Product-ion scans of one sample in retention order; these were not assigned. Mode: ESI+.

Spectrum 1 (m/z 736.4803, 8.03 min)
76.025	3
130.055	2
144.015	2
162.028	16
165.097	49
166.102	5
179.054	54
180.057	5
181.053	4
233.066	22
245.066	4
291.073	2
308.101	100
309.104	10
310.103	3
734.472	12
734.976	9

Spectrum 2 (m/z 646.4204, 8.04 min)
89.064	2
105.073	1
133.091	3
144.083	1
166.094	1
186.091	1
213.099	1
233.201	1
239.115	2
241.130	1
264.276	1
403.301	1
643.445	1
643.903	1
644.040	1
646.419	100

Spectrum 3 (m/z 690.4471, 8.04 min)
129.109	2
133.085	2
147.119	2
177.118	2
239.109	2
407.346	4
552.551	3
553.555	2
554.563	2
646.416	5
646.915	5
647.420	4
657.421	2
687.603	4
688.422	2
688.591	2
690.447	100

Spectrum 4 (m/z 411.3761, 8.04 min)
95.090	82
107.089	60
109.105	78
119.090	44
121.106	49
123.121	40
133.106	64
135.122	69
147.122	65
149.138	72
161.138	82
163.153	50
175.154	99
177.169	67
189.170	100
191.185	56
201.170	37
203.185	86
215.185	43
217.203	32
229.201	39
411.375	50

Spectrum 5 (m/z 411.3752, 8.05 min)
95.089	64
107.090	41
109.106	100
119.091	62
121.105	66
123.121	31
133.106	89
135.121	68
147.122	71
149.137	64
159.122	30
161.137	70
163.153	35
175.154	83
177.168	45
187.153	34
189.170	79
191.185	38
201.171	34
203.185	77
215.185	33
393.367	30

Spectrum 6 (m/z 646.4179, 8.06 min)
89.062	2
133.092	3
177.117	1
239.113	1
365.328	1
643.411	1
643.913	1
646.418	100

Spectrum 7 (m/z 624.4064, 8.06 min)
393.983	3
476.009	2
478.005	4
540.023	11
558.035	4
622.048	100
624.403	13

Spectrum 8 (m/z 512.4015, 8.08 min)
95.090	3
109.104	7
123.122	3
133.106	3
135.122	8
142.031	100
143.033	4
147.121	14
149.136	5
161.137	14
162.140	2
163.152	3
175.153	7
189.167	3
203.185	3
243.218	5
247.253	2
257.235	3
259.248	3
369.363	30
370.365	7
371.371	3

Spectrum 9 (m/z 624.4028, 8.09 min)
393.983	2
456.001	2
478.004	4
540.022	11
558.033	3
622.046	100
624.402	9

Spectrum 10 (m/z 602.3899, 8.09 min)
89.063	2
109.107	1
120.972	1
133.090	3
164.014	2
177.103	1
233.198	1
305.169	1
315.246	1
456.273	1
582.401	1
599.386	2
599.879	1
600.369	1
602.389	100

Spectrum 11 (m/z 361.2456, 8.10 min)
149.136	5
361.246	100

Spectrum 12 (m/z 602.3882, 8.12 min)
109.105	2
164.015	2
563.387	3
602.389	100

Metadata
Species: Homo sapiens
MS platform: maXis
Preparation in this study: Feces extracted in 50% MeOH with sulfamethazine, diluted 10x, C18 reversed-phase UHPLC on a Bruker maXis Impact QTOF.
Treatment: with buffer
Method: C18 RP-UHPLC, Bruker maXis Impact
Extract: 50% methanol
Clinical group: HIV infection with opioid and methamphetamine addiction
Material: feces
Study: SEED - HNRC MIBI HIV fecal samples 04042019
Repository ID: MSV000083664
